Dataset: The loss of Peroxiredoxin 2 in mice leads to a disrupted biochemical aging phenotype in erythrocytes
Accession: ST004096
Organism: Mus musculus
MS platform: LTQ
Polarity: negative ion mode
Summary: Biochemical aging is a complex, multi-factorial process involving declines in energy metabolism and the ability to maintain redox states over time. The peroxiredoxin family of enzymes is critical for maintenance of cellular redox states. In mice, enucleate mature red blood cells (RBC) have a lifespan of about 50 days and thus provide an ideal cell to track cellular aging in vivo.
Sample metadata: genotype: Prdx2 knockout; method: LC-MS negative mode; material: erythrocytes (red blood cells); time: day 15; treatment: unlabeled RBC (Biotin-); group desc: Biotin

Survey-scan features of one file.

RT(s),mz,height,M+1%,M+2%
215,310.3,1.8e3,-,-
215,442.7,1.5e3,-,-
215,246.0,1.5e3,-,-
215,444.8,1.4e3,-,-
215,504.4,1.3e3,-,-
215,280.4,2.5e3,-,-
215,331.5,1.6e3,-,-
215,412.5,1.4e3,-,-
215,402.2,1.4e3,-,-
215,569.5,1.3e3,-,-
216,469.2,7.1e3,30,23
216,911.6,1.5e3,-,-
216,505.9,1.3e3,-,-
216,373.5,2.9e3,-,-
216,252.2,1.3e3,-,-
216,386.8,1.3e3,-,-
217,242.3,4.1e3,-,-
217,316.4,2.7e3,-,-
217,464.3,1.8e3,-,-
217,395.7,1.7e3,-,-
217,303.4,2.3e3,-,-
217,447.8,1.9e3,-,-
217,380.2,1.6e3,-,-
217,518.2,1.5e3,-,-
217,485.5,1.4e3,-,-
217,300.2,1.3e3,-,-
217,735.1,1.3e3,-,-
218,221.1,3.9e3,-,-
218,513.0,2.8e3,-,-
218,272.5,2.5e3,-,-
218,607.7,1.9e3,-,-
218,514.0,1.9e3,-,-
218,533.5,1.5e3,-,-
218,353.2,1.3e3,-,-
218,224.1,3.5e3,-,-
218,266.7,2.7e3,-,-
218,757.2,1.4e3,-,-
218,620.0,1.4e3,-,-
219,476.7,2.0e3,-,-
219,479.7,1.7e3,-,-
219,343.0,1.7e3,-,-
219,347.3,1.5e3,-,-
219,472.8,1.3e3,-,-
219,344.1,1.6e3,-,-
219,396.6,1.4e3,-,-
219,388.7,1.4e3,-,-
219,324.5,1.3e3,-,-
220,325.3,4.8e3,-,-
220,456.6,2.2e3,-,-
220,156.2,1.5e3,-,-
220,602.2,1.5e3,-,-
220,394.9,1.3e3,-,-
220,439.9,1.7e3,-,-
220,494.3,1.4e3,-,-
220,546.5,1.4e3,-,-
220,416.9,1.9e3,-,-
220,273.1,1.7e3,-,-
220,433.5,1.5e3,-,-
221,363.1,2.1e3,-,-
221,445.1,1.4e3,-,-
221,659.4,1.4e3,-,-
221,548.8,1.3e3,-,-
222,328.6,3.5e3,-,-
222,338.5,1.6e3,-,-
222,259.1,1.5e3,-,-
222,300.2,1.3e3,-,-
222,280.7,3.8e3,-,-
222,364.2,3.3e3,-,-
222,418.6,2.5e3,-,-
222,174.2,2.2e3,-,-
222,411.8,1.8e3,-,-
222,337.6,1.7e3,-,-
223,300.7,2.0e3,-,-
223,268.3,1.9e3,-,-
223,399.2,1.3e3,-,-
223,372.7,3.7e3,-,-
223,490.7,1.3e3,-,-
224,381.5,1.3e3,-,-
224,417.9,1.8e3,-,-
224,396.5,1.8e3,-,-
224,413.7,1.7e3,-,-
224,344.5,1.3e3,-,-
225,472.3,1.3e3,-,-
225,238.1,1.3e3,-,-
225,470.3,1.3e3,-,-
225,446.8,2.5e3,48,-
225,497.2,1.3e3,-,-
225,234.3,1.6e3,-,-
225,591.2,1.3e3,-,-
226,227.2,6.3e3,-,-
226,329.1,3.3e3,-,-
226,440.1,1.7e3,-,-
226,498.7,1.5e3,-,-
226,442.7,1.4e3,-,-
226,590.1,2.1e3,-,-
226,390.1,1.8e3,-,-
226,410.6,1.5e3,-,-
226,396.1,1.5e3,-,-
226,514.7,1.3e3,-,-
227,301.0,6.8e3,-,-
227,356.5,2.6e3,-,-
227,517.6,1.4e3,-,-
227,353.5,1.3e3,-,-
227,358.8,1.4e3,-,-
227,562.3,1.3e3,-,-
228,235.2,1.9e3,-,-
228,322.9,1.4e3,-,-
228,291.2,1.4e3,-,-
228,314.5,1.3e3,-,-
228,468.2,1.3e3,-,-
228,204.1,3.7e3,-,-
228,267.2,3.0e3,-,-
228,590.7,1.8e3,-,-
228,601.4,1.6e3,-,-
228,313.4,1.3e3,-,-
229,522.2,1.7e3,-,-
229,294.5,1.5e3,-,-
229,262.3,1.4e3,-,-
229,302.1,1.4e3,-,-
229,364.5,2.6e3,-,-
229,343.9,2.6e3,-,-
229,210.1,2.0e3,-,-
229,612.4,1.5e3,-,-
229,353.0,1.5e3,-,-
229,266.0,1.4e3,-,-
230,350.6,3.0e3,-,-
230,250.3,2.8e3,-,-
230,599.2,2.4e3,-,-
230,363.6,1.8e3,-,-
230,276.3,1.8e3,-,-
230,348.3,1.8e3,-,-
230,412.7,1.6e3,-,-
230,343.1,1.4e3,-,-
230,299.3,2.8e3,-,-
230,524.4,2.0e3,-,-
230,512.8,1.8e3,-,-
230,338.7,1.6e3,-,-
230,479.8,1.5e3,-,-
230,685.3,1.3e3,-,-
230,499.8,1.8e3,-,-
230,388.7,1.4e3,-,-
230,374.9,1.3e3,-,-
230,396.9,1.3e3,-,-
231,418.4,3.7e3,28,-
231,440.0,1.6e3,-,-
231,312.9,7.4e3,19,-
231,259.1,1.9e3,-,-
231,474.3,1.4e3,-,-
231,503.6,1.4e3,-,-
232,384.4,2.1e3,-,-
232,220.2,2.0e3,-,-
232,443.4,1.9e3,-,-
232,430.1,1.7e3,-,-
232,328.6,3.9e3,-,-
232,392.8,1.7e3,-,-
232,502.1,1.5e3,-,-
232,370.7,1.5e3,-,-
232,444.7,1.4e3,-,-
232,431.6,1.4e3,-,-
232,561.7,1.3e3,-,-
233,372.4,2.3e3,-,-
233,506.8,1.8e3,-,-
233,268.2,1.5e3,-,-
233,496.6,1.3e3,-,-
233,395.1,1.3e3,-,-
233,356.8,3.2e3,-,-
233,331.4,1.7e3,-,-
233,675.2,1.4e3,-,-
233,631.7,1.4e3,-,-
233,410.7,1.3e3,-,-
234,313.3,3.8e3,-,-
234,524.1,1.9e3,-,-
234,461.1,1.6e3,-,-
234,226.2,1.5e3,-,-
234,329.0,2.8e3,-,-
234,399.8,2.0e3,-,-
234,501.7,1.5e3,-,-
234,623.9,1.5e3,-,-
234,442.9,1.3e3,-,-
235,272.7,2.7e3,-,-
235,326.5,2.4e3,-,-
235,327.6,1.8e3,-,-
235,484.5,1.7e3,-,-
235,416.7,1.5e3,-,-
235,552.5,1.3e3,-,-
235,411.9,1.3e3,-,-
235,327.2,1.9e3,-,-
235,382.5,1.6e3,-,-
235,483.7,1.5e3,-,-
235,441.5,1.3e3,-,-
235,530.0,1.6e3,-,-
235,315.6,1.3e3,-,-
236,344.6,2.3e3,-,-
236,274.9,2.0e3,-,-
236,330.6,3.7e3,-,-
236,432.3,1.7e3,-,-
236,392.5,1.6e3,-,-
236,557.1,1.4e3,-,-
236,422.2,1.4e3,-,-
236,378.0,1.4e3,-,-
237,202.3,5.2e3,-,-
237,345.1,3.8e3,-,-
237,518.4,2.0e3,-,-
237,342.3,2.0e3,-,-
237,347.2,1.5e3,-,-
237,390.9,1.4e3,-,-
237,531.4,1.3e3,-,-
237,254.5,8.2e3,-,-
237,363.6,1.9e3,-,-
237,350.0,1.6e3,-,-
237,429.2,1.5e3,-,-
238,242.3,1.2e4,-,-
238,303.2,3.0e3,-,-
238,477.4,1.9e3,-,-
238,439.4,1.8e3,-,-
238,478.5,1.8e3,-,-
238,536.6,1.5e3,-,-
238,304.2,1.5e3,-,-
238,324.2,1.4e3,-,-
238,510.1,1.4e3,-,-
238,298.2,7.8e3,-,-
238,341.1,3.2e3,-,-
238,287.1,2.2e3,-,-
238,350.8,1.9e3,-,-
238,448.8,1.7e3,-,-
238,539.8,1.7e3,-,-
238,399.4,1.5e3,-,-
238,420.3,1.4e3,-,-
239,478.0,2.3e3,-,-
239,406.7,1.9e3,-,-
239,524.7,1.7e3,-,-
239,512.0,1.5e3,-,-
239,452.9,1.5e3,-,-
239,704.1,1.3e3,-,-
239,629.0,1.3e3,-,-
239,338.4,2.0e3,-,-
239,474.7,1.9e3,-,-
239,495.3,1.8e3,-,-
239,460.7,1.8e3,-,-
239,500.6,1.7e3,-,-
239,368.9,1.4e3,-,-
240,372.5,3.5e3,-,-
240,257.2,3.4e3,-,-
240,326.9,2.8e3,-,-
240,329.4,2.4e3,-,-
240,479.6,2.2e3,-,-
240,396.5,1.6e3,-,-
240,466.7,1.4e3,-,-
240,359.1,1.4e3,-,-
240,325.5,1.4e3,-,-
240,451.8,1.3e3,-,-
240,419.4,1.3e3,-,-
240,307.3,1.3e3,-,-
240,259.1,3.5e3,-,-
240,350.5,2.6e3,-,-
240,432.8,2.0e3,-,-
240,471.5,1.4e3,-,-
240,454.5,2.0e3,-,-
240,480.7,1.5e3,-,-
240,463.6,1.3e3,-,-
241,417.0,1.7e3,-,-
241,392.5,1.5e3,-,-
241,484.4,1.3e3,-,-
241,534.9,1.3e3,-,-
241,313.1,1.2e4,-,-
241,545.8,1.8e3,-,-
241,377.4,1.7e3,-,-
241,529.9,1.5e3,-,-
241,491.3,1.4e3,-,-
241,748.5,1.4e3,-,-
241,450.6,1.4e3,-,-
241,544.3,1.3e3,-,-
242,178.2,6.1e3,-,-
242,258.5,3.1e3,-,-
242,294.4,2.5e3,-,-
242,389.2,2.3e3,-,-
242,240.1,2.1e3,-,-
242,387.3,2.0e3,-,-
242,337.3,1.8e3,-,-
242,286.6,1.7e3,-,-
242,386.3,1.7e3,-,-
242,344.0,1.6e3,-,-
242,830.3,1.6e3,-,-
242,519.4,1.6e3,-,-
242,406.9,1.6e3,-,-
242,610.2,1.6e3,-,-
242,401.5,1.5e3,-,-
242,363.0,1.5e3,-,-
242,375.0,1.5e3,-,-
242,437.6,1.4e3,-,-
242,314.2,9.9e3,-,-
242,219.2,8.8e3,-,-
242,540.4,3.8e3,-,-
242,252.2,3.3e3,-,-
242,231.1,3.2e3,-,-
242,379.8,2.9e3,-,-
242,250.2,2.5e3,-,-
242,238.0,2.3e3,-,-
242,308.5,2.3e3,-,-
242,600.4,2.3e3,-,-
242,660.7,2.2e3,-,-
242,504.0,2.2e3,-,-
242,310.6,2.1e3,-,-
242,234.2,2.1e3,-,-
242,476.2,1.9e3,-,-
242,560.3,1.8e3,-,-
242,449.9,1.8e3,-,-
242,708.1,1.7e3,-,-
242,607.7,1.7e3,-,-
242,634.6,1.7e3,-,-
242,693.3,1.5e3,-,-
242,573.0,1.4e3,-,-
242,458.1,1.3e3,-,-
242,453.9,1.3e3,-,-
242,846.6,1.3e3,-,-
242,532.5,1.3e3,-,-
242,220.0,1.2e4,22,-
242,253.2,1.1e4,-,-
242,218.1,5.1e3,-,-
242,118.3,4.4e3,-,-
242,274.2,3.2e3,-,-
242,216.2,2.2e3,-,-
242,701.6,2.1e3,-,-
242,685.6,2.0e3,-,-
242,680.8,1.7e3,-,-
242,506.9,1.7e3,-,-
242,430.7,1.6e3,-,-
242,667.7,1.6e3,-,-
242,457.4,1.5e3,-,-
242,747.1,1.4e3,-,-
242,471.4,1.3e3,-,-
242,620.6,1.3e3,-,-
243,155.2,1.2e4,-,-
243,176.0,3.3e3,-,-
243,576.5,3.1e3,-,-
243,339.4,3.0e3,-,-
243,326.2,2.4e3,-,-
243,436.7,2.2e3,-,-
243,363.7,2.1e3,-,-
243,468.7,1.6e3,-,-
243,619.2,1.5e3,-,-
243,655.3,1.5e3,-,-
243,300.1,1.4e3,-,-
243,376.6,1.4e3,-,-
243,578.1,1.4e3,-,-
243,636.6,1.3e3,-,-
243,662.4,2.4e3,-,-
243,338.7,1.7e3,-,-
243,260.0,1.6e3,-,-
243,633.3,1.4e3,-,-
243,674.9,1.3e3,-,-
244,250.6,5.9e3,-,-
244,365.4,2.9e3,-,-
244,223.1,2.6e3,-,-
244,286.4,2.1e3,-,-
244,748.0,2.1e3,-,-
244,726.0,1.8e3,-,-
244,938.5,1.4e3,-,-
244,626.2,5.0e3,-,-
244,364.5,2.9e3,-,-
244,268.3,2.1e3,-,-
244,753.8,1.8e3,-,-
244,768.2,1.4e3,-,-
244,554.2,1.3e3,-,-
245,228.3,6.8e3,-,-
245,587.0,1.8e3,-,-
245,631.9,1.5e3,-,-
245,370.9,2.1e3,-,-
245,686.2,1.4e3,-,-
245,664.3,7.6e3,39,-
245,648.3,2.6e3,58,-
245,532.9,2.5e3,-,-
245,340.4,1.8e3,-,-
245,731.1,1.6e3,-,-
245,347.2,1.4e3,-,-
246,301.8,1.4e4,-,-
246,627.4,1.8e3,-,-
246,376.0,1.5e3,-,-
246,731.9,1.4e3,-,-
246,419.0,1.4e3,-,-
246,309.3,2.1e3,-,-
246,369.0,1.5e3,-,-
247,272.3,1.3e3,-,-
247,372.3,3.1e3,-,-
247,327.2,2.5e3,-,-
247,386.7,2.3e3,-,-
247,634.4,1.8e3,56,-
247,342.4,1.8e3,-,-
247,441.8,1.3e3,-,-
248,440.7,2.5e3,-,-
248,362.7,1.7e3,-,-
248,304.2,1.5e3,-,-
248,404.3,1.5e3,-,-
248,435.7,1.4e3,-,-
248,470.9,1.3e3,-,-
248,193.1,3.0e3,-,-
248,373.5,1.8e3,-,-
248,544.7,1.7e3,-,-
248,363.3,1.7e3,-,-
248,348.3,1.7e3,-,-
